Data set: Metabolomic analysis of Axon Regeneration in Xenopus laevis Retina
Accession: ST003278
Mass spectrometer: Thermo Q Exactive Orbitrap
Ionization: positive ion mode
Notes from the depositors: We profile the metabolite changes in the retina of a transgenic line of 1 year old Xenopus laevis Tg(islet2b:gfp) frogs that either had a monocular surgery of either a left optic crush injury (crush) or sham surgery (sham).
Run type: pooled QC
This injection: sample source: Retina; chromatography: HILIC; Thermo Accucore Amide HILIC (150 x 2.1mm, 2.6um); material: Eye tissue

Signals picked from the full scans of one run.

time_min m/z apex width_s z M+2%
0.66 90.977 3.9e5 5 - -
0.66 409.183 3.9e5 4 - -
0.66 104.993 3.7e5 5 - -
0.66 100.113 3.7e5 5 - -
0.66 597.339 3.6e5 4 1 -
0.66 119.118 3.6e5 4 - -
0.66 631.300 3.3e5 4 1 -
0.66 155.144 3.2e5 4 - -
0.66 239.149 3.1e5 4 - -
0.66 141.139 3.1e5 4 - -
0.66 160.133 2.7e5 4 - -
0.66 641.366 2.7e5 4 - -
0.66 675.327 2.7e5 4 - -
0.66 277.105 2.7e5 4 - -
0.66 105.104 2.7e5 4 - -
0.66 90.092 2.6e5 5 - -
0.66 111.092 2.6e5 4 - -
0.66 309.227 2.5e5 4 - -
0.66 97.077 2.3e5 4 - -
0.66 91.055 2.3e5 4 - -
0.66 543.248 2.2e5 4 - -
0.66 233.078 2.2e5 4 - -
0.66 685.392 2.1e5 5 - -
0.66 289.141 2.0e5 4 - -
0.66 153.139 2.0e5 4 - -
0.66 259.151 1.9e5 4 - -
0.66 129.139 1.8e5 5 - -
0.66 106.065 1.7e5 4 - -
0.66 245.136 1.7e5 4 - -
0.66 99.092 1.6e5 6 - -
0.66 88.076 1.5e5 5 - -
0.66 94.066 1.3e5 7 - -
0.66 89.116 1.3e5 7 - -
0.66 116.144 1.1e5 5 - -
0.69 283.175 1.2e5 8 - -
0.73 79.990 1.3e6 4 - -
0.73 349.183 1.3e6 4 1 -
0.73 251.185 1.2e6 4 - -
0.73 337.146 1.2e6 4 1 -
0.73 299.313 1.2e6 4 - -
0.73 132.102 1.1e6 4 - -
0.73 313.198 1.1e6 4 - -
0.73 264.092 1.1e6 4 - -
0.73 127.123 1.0e6 4 - -
0.73 301.075 1.0e6 4 - -
0.73 296.243 9.8e5 4 1 -
0.73 346.310 9.6e5 4 1 -
0.73 196.206 9.2e5 4 - -
0.73 167.154 8.8e5 4 - -
0.73 274.170 8.6e5 4 - -
0.73 173.078 8.6e5 4 - -
0.73 139.123 8.5e5 4 - -
0.73 228.268 8.5e5 4 - -
0.73 308.243 8.4e5 4 1 -
0.73 240.180 7.9e5 4 1 -
0.73 130.159 7.6e5 4 - -
0.73 371.092 7.3e5 4 1 -
0.73 268.212 6.9e5 4 - -
0.73 118.123 6.7e5 4 - -
0.73 318.279 6.6e5 4 - -
0.73 195.123 6.4e5 4 - -
0.73 146.980 6.4e5 4 - -
0.73 212.149 6.3e5 4 - -
0.73 203.175 5.9e5 4 - -
0.73 326.378 5.9e5 4 - -
0.73 119.118 5.8e5 4 - -
0.73 387.087 5.6e5 4 1 -
0.73 365.157 5.6e5 4 - -
0.73 147.121 5.6e5 4 - -
0.73 69.045 5.2e5 4 - -
0.73 277.077 5.1e5 4 - -
0.73 114.128 4.9e5 4 - -
0.73 348.326 4.7e5 4 - -
0.73 453.209 4.7e5 4 - -
0.73 314.305 4.7e5 4 1 -
0.73 132.003 4.7e5 4 - -
0.73 409.183 4.7e5 4 - -
0.73 478.292 4.5e5 4 - -
0.73 116.107 4.5e5 4 - -
0.73 270.279 4.5e5 4 - -
0.73 321.131 4.4e5 4 - -
0.73 449.287 4.4e5 4 - -
0.73 296.294 4.3e5 4 - -
0.73 483.248 4.2e5 4 - -
0.73 587.274 4.2e5 4 - -
0.73 141.139 4.1e5 4 - -
0.73 313.321 4.1e5 4 - -
0.73 495.090 4.0e5 4 1 -
0.73 271.151 3.9e5 4 - -
0.73 350.166 3.9e5 4 - -
0.73 597.339 3.9e5 4 - -
0.73 118.086 3.8e5 4 - -
0.73 160.133 3.7e5 4 - -
0.73 103.095 3.7e5 4 - -
0.73 312.289 3.6e5 4 - -
0.73 233.078 3.6e5 4 - -
0.73 242.284 3.6e5 4 - -
0.73 155.154 3.5e5 4 - -
0.73 277.105 3.4e5 4 - -
0.73 368.425 3.4e5 4 - -
0.73 338.260 3.2e5 4 - -
0.73 675.326 3.2e5 4 - -
0.73 641.366 3.2e5 4 - -
0.73 322.135 3.0e5 4 - -
0.73 405.053 3.0e5 4 - -
0.73 91.055 2.9e5 4 - -
0.73 208.118 2.8e5 4 - -
0.73 239.149 2.8e5 4 - -
0.73 330.315 2.8e5 4 - -
0.73 509.287 2.6e5 4 1 -
0.73 111.092 2.6e5 4 - -
0.73 285.290 2.6e5 4 - -
0.73 302.284 2.6e5 4 - -
0.73 270.315 2.5e5 4 - -
0.73 121.975 2.5e5 4 - -
0.73 342.336 2.5e5 4 - -
0.73 374.341 2.4e5 4 - -
0.73 345.231 2.4e5 4 - -
0.73 90.977 2.4e5 4 - -
0.73 250.201 2.4e5 4 - -
0.73 405.261 2.4e5 4 - -
0.73 146.019 2.4e5 4 - -
0.73 153.139 2.3e5 4 - -
0.73 259.151 2.3e5 4 - -
0.73 350.326 2.2e5 4 - -
0.73 341.266 2.2e5 8 - -
0.73 228.232 2.2e5 4 - -
0.73 336.310 2.2e5 4 - -
0.73 425.287 2.2e5 4 - -
0.73 265.085 2.2e5 4 - -
0.73 258.279 2.1e5 4 - -
0.73 391.193 2.1e5 4 - -
0.73 479.095 2.1e5 4 - -
0.73 202.180 2.0e5 4 - -
0.73 158.154 2.0e5 4 - -
0.73 685.392 1.9e5 4 - -
0.73 278.067 1.9e5 4 - -
0.73 428.337 1.9e5 4 - -
0.73 525.288 1.8e5 4 - -
0.73 291.216 1.8e5 4 - -
0.73 400.305 1.8e5 4 - -
0.73 494.316 1.6e5 4 - -
0.73 347.130 1.6e5 4 - -
0.73 389.251 1.6e5 8 - -
0.73 439.222 1.6e5 8 - -
0.73 298.346 1.5e5 4 - -
0.73 224.185 1.5e5 4 - -
0.73 82.053 1.5e5 4 - -
0.73 240.967 1.4e5 6 - -
0.73 763.379 1.4e5 8 - -
0.73 206.102 1.3e5 7 - -
0.73 122.097 1.3e5 7 - -
0.73 465.261 1.3e5 9 - -
0.73 364.342 1.3e5 4 - -
0.73 589.271 1.3e5 4 - -
0.73 729.418 1.2e5 8 - -
0.73 280.191 1.2e5 4 - -
0.73 290.167 1.1e5 4 - -
0.73 226.951 1.1e5 6 - -
0.73 616.330 1.0e5 4 - -
0.73 407.050 1.0e5 4 - -
0.73 512.089 9.7e4 9 - -
0.73 545.245 9.6e4 8 - -
0.73 339.129 9.5e4 7 - -
0.73 88.076 9.2e4 4 - -
0.73 278.233 9.1e4 4 - -
0.73 392.213 8.9e4 9 - -
0.73 378.198 8.8e4 4 - -
0.73 276.269 8.6e4 9 - -
0.73 388.393 8.6e4 8 - -
0.73 355.115 8.3e4 14 - -
0.73 720.356 8.2e4 6 - -
0.80 296.243 1.3e6 5 - -
0.80 87.092 1.2e6 4 - -
0.80 215.125 1.1e6 7 - -
0.80 654.397 1.1e6 6 1 36
0.80 698.423 9.6e5 6 1 28
0.80 313.198 9.6e5 8 - -
0.80 328.232 8.4e5 6 - -
0.80 130.159 7.6e5 6 - -
0.80 69.045 7.4e5 4 - -
0.80 114.128 6.9e5 7 - -
0.80 322.135 6.6e5 6 - -
0.80 736.542 6.5e5 5 1 -
0.80 284.339 6.2e5 10 - -
0.80 284.324 5.5e5 10 - -
0.80 336.274 5.0e5 5 - -
0.80 511.085 4.9e5 6 - -
0.80 742.449 4.8e5 9 1 -
0.80 271.151 4.8e5 5 - -
0.80 602.236 4.7e5 5 1 -
0.80 350.166 4.7e5 4 - -
0.80 115.123 4.2e5 5 - -
0.80 354.284 4.2e5 8 - -
0.80 428.336 3.7e5 5 - -
0.80 516.389 3.4e5 5 - -
0.80 82.053 3.2e5 14 - -
0.80 90.092 3.1e5 5 - -
0.80 97.076 2.8e5 6 - -
0.80 502.373 2.8e5 10 - -
